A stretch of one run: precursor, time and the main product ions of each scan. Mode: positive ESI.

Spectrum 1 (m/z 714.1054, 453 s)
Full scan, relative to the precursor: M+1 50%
<peaks>
Mz 97.0297; h 0.260
Mz 134.0450; h 0.087
Mz 153.8173; h 0.087
Mz 163.9830; h 0.087
Mz 170.1314; h 0.087
Mz 175.9062; h 0.087
Mz 184.0772; h 0.087
Mz 206.1389; h 0.087
Mz 243.8215; h 0.087
Mz 254.2288; h 0.087
Mz 274.9894; h 0.173
Mz 326.8033; h 0.173
Mz 405.0232; h 1.000
Mz 442.9750; h 0.433
</peaks>

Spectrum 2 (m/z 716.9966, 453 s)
<peaks>
Mz 142.9199; h 0.058
Mz 175.2265; h 0.058
Mz 183.9228; h 0.058
Mz 216.9034; h 0.058
Mz 227.8274; h 0.058
Mz 240.1988; h 0.058
Mz 240.7764; h 0.058
Mz 363.0126; h 0.115
Mz 405.0232; h 0.115
Mz 442.9691; h 1.000
Mz 540.9661; h 0.173
Mz 618.9998; h 0.757
Mz 672.1068; h 0.115
Mz 709.3904; h 0.115
</peaks>

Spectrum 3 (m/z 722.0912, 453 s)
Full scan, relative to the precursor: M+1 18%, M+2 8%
<peaks>
Mz 44.0495; h 0.072
Mz 142.0292; h 1.000
Mz 318.0769; h 0.065
Mz 405.0260; h 0.059
Mz 546.0510; h 0.488
</peaks>

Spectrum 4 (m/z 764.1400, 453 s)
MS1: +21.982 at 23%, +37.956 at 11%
<peaks>
Mz 184.0811; h 1.000
</peaks>

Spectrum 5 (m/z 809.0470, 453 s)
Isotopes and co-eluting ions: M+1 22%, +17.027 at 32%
<peaks>
Mz 86.0974; h 0.047
Mz 97.0311; h 0.298
Mz 184.0811; h 1.000
Mz 227.0707; h 0.047
Mz 274.9801; h 0.118
Mz 292.9961; h 0.118
Mz 307.0407; h 0.095
Mz 405.0204; h 0.867
Mz 485.0034; h 0.160
Mz 501.0486; h 0.047
Mz 512.2593; h 0.047
Mz 624.4734; h 0.047
Mz 809.0579; h 0.206
</peaks>

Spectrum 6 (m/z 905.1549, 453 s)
<peaks>
Mz 97.0325; h 0.082
Mz 184.0772; h 1.000
Mz 263.9305; h 0.082
Mz 269.9716; h 0.082
Mz 292.9937; h 0.082
Mz 309.2240; h 0.082
Mz 324.0728; h 0.205
Mz 325.0576; h 0.205
Mz 327.9119; h 0.082
Mz 405.0204; h 0.514
Mz 501.0517; h 0.082
Mz 729.0793; h 0.455
Mz 764.1249; h 0.328
Mz 809.0419; h 0.123
</peaks>

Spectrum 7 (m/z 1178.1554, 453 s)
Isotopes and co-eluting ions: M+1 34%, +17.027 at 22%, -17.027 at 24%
<peaks>
Mz 405.0260; h 0.167
Mz 581.0575; h 0.082
Mz 729.0717; h 0.294
Mz 809.0459; h 1.000
Mz 905.1071; h 0.118
Mz 985.0955; h 0.210
</peaks>

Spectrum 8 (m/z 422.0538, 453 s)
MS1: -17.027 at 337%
<peaks>
Mz 97.0311; h 1.000
</peaks>

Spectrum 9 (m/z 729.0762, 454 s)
<peaks>
Mz 97.0311; h 1.000
Mz 227.0707; h 0.043
Mz 292.9912; h 0.043
Mz 325.0500; h 0.072
Mz 405.0260; h 0.145
</peaks>

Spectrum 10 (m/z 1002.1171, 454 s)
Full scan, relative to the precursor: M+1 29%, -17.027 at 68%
<peaks>
Mz 405.0288; h 0.173
Mz 581.0710; h 0.049
Mz 729.0717; h 0.113
Mz 809.0499; h 1.000
Mz 985.1088; h 0.062
</peaks>

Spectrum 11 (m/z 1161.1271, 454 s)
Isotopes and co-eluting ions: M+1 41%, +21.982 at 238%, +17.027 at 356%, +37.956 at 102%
<peaks>
Mz 186.8889; h 0.076
Mz 246.8923; h 0.076
Mz 252.9621; h 0.076
Mz 405.0260; h 0.191
Mz 408.8419; h 0.076
Mz 484.9879; h 0.076
Mz 510.7400; h 0.076
Mz 605.7427; h 0.076
Mz 616.3138; h 0.076
Mz 718.9034; h 0.076
Mz 729.0717; h 0.407
Mz 809.0419; h 1.000
Mz 905.1197; h 0.115
Mz 985.0867; h 0.191
</peaks>

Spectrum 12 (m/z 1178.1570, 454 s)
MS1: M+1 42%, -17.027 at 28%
<peaks>
Mz 405.0288; h 0.097
Mz 649.1021; h 0.053
Mz 729.0906; h 0.270
Mz 809.0459; h 1.000
Mz 905.1240; h 0.073
Mz 985.0823; h 0.255
</peaks>

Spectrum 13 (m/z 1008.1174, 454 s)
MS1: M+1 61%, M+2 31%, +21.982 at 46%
<peaks>
Mz 428.0557; h 1.000
Mz 604.0935; h 0.073
Mz 752.1018; h 0.047
Mz 832.0841; h 0.117
Mz 1008.1249; h 0.053
</peaks>

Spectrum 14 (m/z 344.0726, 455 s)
<peaks>
Mz 67.0563; h 0.080
Mz 86.0974; h 0.080
Mz 97.0310; h 0.080
Mz 98.9872; h 0.597
Mz 104.1063; h 0.119
Mz 124.0401; h 0.119
Mz 152.0358; h 0.636
Mz 170.0451; h 0.929
Mz 174.9976; h 0.119
Mz 215.0238; h 1.000
Mz 240.0592; h 0.119
Mz 284.0514; h 0.119
Mz 327.0876; h 0.241
Mz 344.0753; h 0.298
</peaks>

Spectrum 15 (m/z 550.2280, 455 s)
<peaks>
Mz 104.1092; h 0.409
Mz 177.0374; h 0.165
Mz 184.0790; h 0.399
Mz 231.0480; h 0.078
Mz 243.0516; h 0.058
Mz 367.1556; h 1.000
Mz 421.0972; h 0.123
Mz 475.1128; h 0.092
</peaks>

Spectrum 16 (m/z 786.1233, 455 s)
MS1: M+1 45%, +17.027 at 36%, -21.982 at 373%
<peaks>
Mz 184.0790; h 1.000
Mz 206.0620; h 0.043
Mz 367.1610; h 0.042
Mz 530.1097; h 0.053
Mz 610.0701; h 0.079
Mz 786.1210; h 0.133
</peaks>

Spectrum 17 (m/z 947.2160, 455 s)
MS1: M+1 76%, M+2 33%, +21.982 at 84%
<peaks>
Mz 367.1529; h 1.000
Mz 947.2275; h 0.056
</peaks>

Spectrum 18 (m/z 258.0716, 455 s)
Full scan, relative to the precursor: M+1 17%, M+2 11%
<peaks>
Mz 60.0838; h 0.055
Mz 67.0207; h 0.055
Mz 86.0975; h 0.198
Mz 98.9873; h 0.083
Mz 104.1093; h 1.000
Mz 125.0047; h 0.238
Mz 166.0700; h 0.083
Mz 184.0792; h 0.138
</peaks>

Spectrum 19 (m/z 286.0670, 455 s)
<peaks>
Mz 60.0838; h 0.139
Mz 71.0760; h 0.208
Mz 84.0481; h 0.139
Mz 86.0961; h 0.434
Mz 104.1107; h 0.208
Mz 125.0032; h 0.139
Mz 146.9841; h 0.139
Mz 158.9596; h 0.139
Mz 166.9586; h 0.139
Mz 184.0830; h 0.277
Mz 184.9841; h 0.139
Mz 194.0514; h 0.346
Mz 209.0121; h 1.000
Mz 268.0907; h 0.208
</peaks>

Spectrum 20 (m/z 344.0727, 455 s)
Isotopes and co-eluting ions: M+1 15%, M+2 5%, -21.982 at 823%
<peaks>
Mz 49.0579; h 0.075
Mz 98.9859; h 0.405
Mz 124.0387; h 0.112
Mz 152.0343; h 0.407
Mz 169.0188; h 0.075
Mz 170.0453; h 0.625
Mz 197.0129; h 0.075
Mz 215.0199; h 1.000
Mz 240.0617; h 0.075
Mz 246.0430; h 0.075
Mz 257.0849; h 0.075
Mz 284.0422; h 0.075
Mz 298.0672; h 0.075
Mz 344.0756; h 0.200
</peaks>

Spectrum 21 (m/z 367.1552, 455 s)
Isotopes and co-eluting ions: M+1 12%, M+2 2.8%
<peaks>
Mz 86.0988; h 0.043
Mz 104.1107; h 0.156
Mz 184.0811; h 1.000
</peaks>

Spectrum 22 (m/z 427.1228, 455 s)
<peaks>
Mz 86.0988; h 0.063
Mz 104.1107; h 0.125
Mz 184.0811; h 1.000
Mz 244.0476; h 0.267
Mz 350.0397; h 0.065
Mz 368.0506; h 0.060
</peaks>

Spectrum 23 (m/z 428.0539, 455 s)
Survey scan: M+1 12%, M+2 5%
<peaks>
Mz 136.0653; h 1.000
Mz 348.0835; h 0.100
</peaks>

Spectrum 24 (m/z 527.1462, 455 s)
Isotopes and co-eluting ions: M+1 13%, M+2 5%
<peaks>
Mz 146.9841; h 0.067
Mz 206.0622; h 1.000
</peaks>

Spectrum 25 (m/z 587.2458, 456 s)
<peaks>
Mz 146.9892; h 0.046
Mz 180.0968; h 1.000
Mz 206.0643; h 0.572
Mz 551.1038; h 0.061
</peaks>

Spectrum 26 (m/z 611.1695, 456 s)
<peaks>
Mz 177.0376; h 0.058
Mz 184.0792; h 1.000
Mz 421.0918; h 0.124
Mz 550.1475; h 0.066
</peaks>

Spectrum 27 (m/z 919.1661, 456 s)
<peaks>
Mz 177.1460; h 0.193
Mz 184.0754; h 0.509
Mz 188.9561; h 0.096
Mz 204.2084; h 0.096
Mz 229.1850; h 0.096
Mz 230.8197; h 0.096
Mz 306.0811; h 0.193
Mz 322.0848; h 0.289
Mz 405.0233; h 1.000
Mz 421.1005; h 0.482
Mz 475.1102; h 0.193
Mz 572.2259; h 0.193
Mz 581.0678; h 0.193
Mz 716.1216; h 0.193
</peaks>

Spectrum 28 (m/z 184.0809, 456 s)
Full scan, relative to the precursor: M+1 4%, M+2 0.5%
<peaks>
Mz 45.0362; h 0.151
Mz 60.0838; h 0.134
Mz 71.0760; h 0.355
Mz 86.1001; h 1.000
Mz 98.9887; h 0.597
Mz 104.1122; h 0.070
Mz 125.0063; h 0.893
Mz 166.0718; h 0.044
</peaks>

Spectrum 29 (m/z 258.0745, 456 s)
<peaks>
Mz 56.0513; h 0.056
Mz 60.0838; h 0.109
Mz 71.0748; h 0.251
Mz 86.1001; h 1.000
Mz 98.9873; h 0.607
Mz 104.1107; h 0.091
Mz 125.0047; h 0.847
Mz 166.0700; h 0.047
Mz 184.0773; h 0.040
</peaks>

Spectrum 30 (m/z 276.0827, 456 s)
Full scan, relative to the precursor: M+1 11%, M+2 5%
<peaks>
Mz 41.0396; h 0.121
Mz 48.0746; h 0.121
Mz 54.8967; h 0.121
Mz 56.0513; h 0.121
Mz 83.9386; h 0.121
Mz 84.0455; h 1.000
Mz 85.0341; h 0.241
Mz 102.0560; h 0.362
Mz 104.1050; h 0.483
Mz 125.0079; h 0.241
Mz 136.9355; h 0.362
Mz 138.0214; h 0.241
Mz 152.0395; h 0.241
Mz 194.0534; h 0.241
</peaks>

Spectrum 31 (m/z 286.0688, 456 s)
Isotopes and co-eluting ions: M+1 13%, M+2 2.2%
<peaks>
Mz 60.0816; h 0.273
Mz 70.0678; h 0.273
Mz 84.0443; h 0.273
Mz 86.0988; h 0.527
Mz 104.1150; h 0.182
Mz 111.0098; h 0.182
Mz 130.0562; h 0.273
Mz 146.9909; h 0.182
Mz 164.9797; h 0.273
Mz 166.0555; h 0.182
Mz 176.0386; h 0.456
Mz 194.0554; h 0.273
Mz 209.0121; h 1.000
Mz 268.0907; h 0.273
</peaks>

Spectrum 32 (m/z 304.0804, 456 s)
<peaks>
Mz 56.0502; h 0.048
Mz 60.0816; h 0.056
Mz 84.0455; h 0.071
Mz 86.0988; h 0.375
Mz 102.0575; h 0.044
Mz 125.0032; h 0.266
Mz 146.9841; h 0.152
Mz 156.0319; h 0.047
Mz 166.0573; h 0.066
Mz 176.0367; h 0.064
Mz 184.0773; h 1.000
Mz 194.0534; h 0.179
Mz 206.0643; h 0.158
Mz 212.0647; h 0.130
</peaks>

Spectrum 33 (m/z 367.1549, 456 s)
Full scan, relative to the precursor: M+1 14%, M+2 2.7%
<peaks>
Mz 86.0988; h 0.046
Mz 104.1107; h 0.171
Mz 184.0811; h 1.000
</peaks>

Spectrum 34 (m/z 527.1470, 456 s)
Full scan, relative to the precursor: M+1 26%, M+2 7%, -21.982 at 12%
<peaks>
Mz 104.1107; h 0.091
Mz 146.9841; h 0.067
Mz 184.0792; h 0.667
Mz 206.0622; h 1.000
</peaks>

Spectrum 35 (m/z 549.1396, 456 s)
<peaks>
Mz 104.1093; h 0.070
Mz 146.9892; h 0.135
Mz 184.0735; h 0.239
Mz 206.0663; h 1.000
Mz 223.1153; h 0.047
Mz 453.1130; h 0.070
Mz 531.1171; h 0.047
</peaks>

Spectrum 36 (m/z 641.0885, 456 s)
<peaks>
Mz 104.1107; h 0.102
Mz 184.0811; h 0.136
Mz 205.0910; h 0.068
Mz 369.0947; h 0.068
Mz 396.0567; h 0.068
Mz 414.0616; h 0.068
Mz 454.0318; h 0.068
Mz 464.9672; h 0.102
Mz 507.7812; h 0.068
Mz 543.1061; h 1.000
Mz 553.7860; h 0.068
</peaks>

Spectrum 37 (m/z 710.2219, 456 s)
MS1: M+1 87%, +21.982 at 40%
<peaks>
Mz 104.1107; h 0.090
Mz 206.0582; h 0.088
Mz 389.1315; h 1.000
</peaks>

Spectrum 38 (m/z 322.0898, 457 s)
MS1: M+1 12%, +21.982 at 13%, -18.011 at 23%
<peaks>
Mz 84.0468; h 0.733
Mz 85.0301; h 0.144
Mz 102.0574; h 0.236
Mz 130.0545; h 0.264
Mz 138.0230; h 0.098
Mz 156.0336; h 0.164
Mz 166.0555; h 0.172
Mz 176.0404; h 0.095
Mz 180.0345; h 0.084
Mz 184.0696; h 0.080
Mz 194.0514; h 1.000
Mz 212.0626; h 0.972
Mz 222.0501; h 0.138
Mz 240.0616; h 0.122
</peaks>

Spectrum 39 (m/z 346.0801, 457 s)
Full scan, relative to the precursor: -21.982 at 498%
<peaks>
Mz 56.0512; h 0.096
Mz 84.0468; h 0.243
Mz 85.0314; h 0.077
Mz 98.9858; h 0.118
Mz 102.0603; h 0.077
Mz 129.0212; h 0.077
Mz 130.0513; h 0.217
Mz 156.0318; h 0.125
Mz 166.0573; h 0.126
Mz 174.0416; h 0.126
Mz 194.0533; h 1.000
Mz 212.0626; h 0.668
Mz 222.0501; h 0.240
Mz 240.0594; h 0.226
</peaks>

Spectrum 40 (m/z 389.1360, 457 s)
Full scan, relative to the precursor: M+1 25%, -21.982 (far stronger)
<peaks>
Mz 86.0974; h 0.051
Mz 104.1092; h 0.217
Mz 122.0759; h 0.120
Mz 146.9874; h 0.338
Mz 152.0567; h 0.228
Mz 206.0622; h 1.000
Mz 225.1350; h 0.108
Mz 268.0515; h 0.051
</peaks>

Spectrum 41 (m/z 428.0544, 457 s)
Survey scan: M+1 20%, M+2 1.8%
<peaks>
Mz 136.0652; h 1.000
Mz 348.0860; h 0.108
</peaks>

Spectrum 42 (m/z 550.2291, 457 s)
<peaks>
Mz 104.1092; h 0.547
Mz 136.0669; h 0.194
Mz 177.0356; h 0.119
Mz 184.0772; h 0.382
Mz 367.1505; h 1.000
Mz 421.0945; h 0.082
</peaks>

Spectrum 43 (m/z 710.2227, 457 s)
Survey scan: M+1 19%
<peaks>
Mz 104.1121; h 0.100
Mz 206.0622; h 0.067
Mz 367.1478; h 0.125
Mz 389.1369; h 1.000
</peaks>

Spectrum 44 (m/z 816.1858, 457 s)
<peaks>
Mz 41.9476; h 0.125
Mz 86.0974; h 0.125
Mz 103.1379; h 0.125
Mz 104.1078; h 0.125
Mz 184.0848; h 0.313
Mz 206.0581; h 0.125
Mz 367.1532; h 1.000
Mz 389.1452; h 0.514
Mz 414.1987; h 0.125
Mz 428.0472; h 0.125
Mz 469.1036; h 0.188
Mz 575.1946; h 0.125
Mz 610.4940; h 0.125
Mz 659.5342; h 0.125
</peaks>

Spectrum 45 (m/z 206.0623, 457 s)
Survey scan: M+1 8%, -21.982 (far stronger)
<peaks>
Mz 56.0512; h 0.041
Mz 71.0748; h 0.316
Mz 86.0974; h 1.000
Mz 104.1078; h 0.042
Mz 146.9840; h 0.158
</peaks>

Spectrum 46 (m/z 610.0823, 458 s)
<peaks>
Mz 184.0796; h 1.000
Mz 187.1488; h 0.134
Mz 215.1544; h 0.041
Mz 221.0863; h 0.145
Mz 267.0155; h 0.041
Mz 281.0686; h 0.136
Mz 355.0805; h 0.691
Mz 367.1541; h 0.082
Mz 401.0038; h 0.061
Mz 415.0526; h 0.063
Mz 489.0706; h 0.043
Mz 557.7995; h 0.052
Mz 572.2137; h 0.052
Mz 610.0825; h 0.079
</peaks>

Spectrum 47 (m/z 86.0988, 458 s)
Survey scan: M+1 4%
<peaks>
Mz 41.0289; h 0.142
Mz 42.0369; h 0.236
Mz 43.0415; h 0.142
Mz 44.0132; h 0.093
Mz 46.0406; h 0.049
Mz 46.9654; h 0.049
Mz 48.9252; h 0.049
Mz 56.0514; h 1.000
Mz 57.0076; h 0.049
Mz 58.0608; h 0.049
Mz 69.0353; h 0.049
Mz 70.0691; h 0.049
Mz 71.0750; h 0.236
Mz 72.9485; h 0.049
</peaks>

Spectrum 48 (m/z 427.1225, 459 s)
<peaks>
Mz 86.0976; h 0.154
Mz 244.0503; h 1.000
Mz 350.0352; h 0.181
Mz 368.0460; h 0.200
Mz 409.1129; h 0.085
Mz 427.1213; h 0.045
</peaks>

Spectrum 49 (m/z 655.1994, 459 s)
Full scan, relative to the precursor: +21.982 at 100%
<peaks>
Mz 83.0361; h 0.065
Mz 184.0796; h 0.314
Mz 185.0839; h 0.099
Mz 206.0587; h 0.165
Mz 244.0481; h 1.000
Mz 308.0150; h 0.304
Mz 350.0352; h 0.165
Mz 355.0779; h 0.099
Mz 368.0460; h 0.205
Mz 409.1072; h 0.165
Mz 451.1267; h 0.202
Mz 505.1287; h 0.099
Mz 526.1550; h 0.289
Mz 580.1649; h 0.339
</peaks>

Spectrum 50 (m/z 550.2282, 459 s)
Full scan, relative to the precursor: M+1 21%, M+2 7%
<peaks>
Mz 104.1093; h 0.337
Mz 184.0773; h 0.256
Mz 367.1534; h 1.000
</peaks>

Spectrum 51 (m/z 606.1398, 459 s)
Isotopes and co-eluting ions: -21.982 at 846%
<peaks>
Mz 104.1136; h 0.204
Mz 134.9072; h 0.068
Mz 184.0754; h 0.599
Mz 185.0836; h 0.136
Mz 230.0560; h 0.136
Mz 285.0522; h 0.136
Mz 333.0396; h 0.204
Mz 367.1508; h 1.000
Mz 377.0810; h 0.136
Mz 425.9828; h 0.136
Mz 477.0883; h 0.990
Mz 506.1169; h 0.340
Mz 588.1392; h 0.136
Mz 597.3088; h 0.136
</peaks>

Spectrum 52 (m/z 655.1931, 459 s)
<peaks>
Mz 55.0437; h 0.365
Mz 86.0975; h 0.365
Mz 159.9873; h 0.365
Mz 184.0812; h 0.365
Mz 206.0543; h 0.365
Mz 231.0462; h 0.365
Mz 298.1086; h 0.365
Mz 308.0119; h 0.548
Mz 350.6659; h 0.365
Mz 355.0905; h 0.365
Mz 367.1508; h 0.365
Mz 451.1230; h 0.548
Mz 526.1541; h 0.731
Mz 580.1605; h 1.000
</peaks>

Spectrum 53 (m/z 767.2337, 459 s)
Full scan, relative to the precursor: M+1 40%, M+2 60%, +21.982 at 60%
<peaks>
Mz 184.0773; h 1.000
</peaks>

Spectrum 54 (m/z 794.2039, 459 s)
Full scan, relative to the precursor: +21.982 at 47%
<peaks>
Mz 104.1065; h 0.106
Mz 184.0793; h 0.227
Mz 367.1588; h 1.000
Mz 389.1261; h 0.051
</peaks>

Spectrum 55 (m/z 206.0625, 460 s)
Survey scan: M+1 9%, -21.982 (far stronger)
<peaks>
Mz 56.0513; h 0.044
Mz 71.0748; h 0.427
Mz 86.0988; h 1.000
Mz 146.9875; h 0.155
</peaks>

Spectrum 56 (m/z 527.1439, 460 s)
<peaks>
Mz 146.9875; h 0.119
Mz 184.0812; h 0.098
Mz 206.0603; h 1.000
</peaks>

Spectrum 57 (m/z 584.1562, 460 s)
<peaks>
Mz 177.0376; h 0.100
Mz 211.0285; h 0.250
Mz 231.0505; h 0.271
Mz 235.0258; h 0.193
Mz 277.0559; h 0.189
Mz 305.0372; h 0.619
Mz 352.0726; h 0.083
Mz 355.0852; h 0.140
Mz 362.0628; h 0.082
Mz 380.0697; h 0.406
Mz 434.0846; h 0.104
Mz 455.1047; h 1.000
Mz 509.1250; h 0.734
Mz 584.1549; h 0.516
</peaks>

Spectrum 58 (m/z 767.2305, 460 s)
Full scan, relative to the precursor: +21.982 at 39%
<peaks>
Mz 184.0793; h 1.000
Mz 455.1107; h 0.046
Mz 509.1250; h 0.067
Mz 584.1617; h 0.041
</peaks>

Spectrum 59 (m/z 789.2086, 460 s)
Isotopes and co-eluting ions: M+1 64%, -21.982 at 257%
<peaks>
Mz 86.1014; h 0.047
Mz 104.1108; h 0.047
Mz 146.9858; h 0.047
Mz 184.0773; h 0.342
Mz 206.0583; h 0.329
Mz 367.1588; h 0.047
Mz 550.2169; h 0.047
Mz 606.1306; h 0.094
Mz 646.7379; h 0.047
Mz 722.1293; h 0.047
Mz 750.3079; h 0.047
Mz 771.2083; h 0.047
Mz 772.4069; h 0.047
Mz 789.2104; h 1.000
</peaks>

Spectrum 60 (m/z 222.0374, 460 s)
<peaks>
Mz 46.9086; h 0.053
Mz 54.9874; h 0.053
Mz 56.0524; h 0.053
Mz 67.0438; h 0.053
Mz 71.0761; h 0.053
Mz 86.0962; h 0.420
Mz 87.0495; h 0.106
Mz 96.9966; h 0.106
Mz 98.9762; h 1.000
Mz 118.9244; h 0.106
Mz 120.9576; h 0.106
Mz 124.1171; h 0.106
Mz 162.9500; h 0.160
Mz 204.1143; h 0.106
</peaks>

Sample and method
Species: Homo sapiens
MS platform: ABI Sciex 6600 TripleTOF
Run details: genotype: wild type; strain: MCF-7; material: breast cancer cells; chromatography: Reversed phase; ACQUITY UPLC BEH Amide (100 x 2.1mm,1.7um)
Title: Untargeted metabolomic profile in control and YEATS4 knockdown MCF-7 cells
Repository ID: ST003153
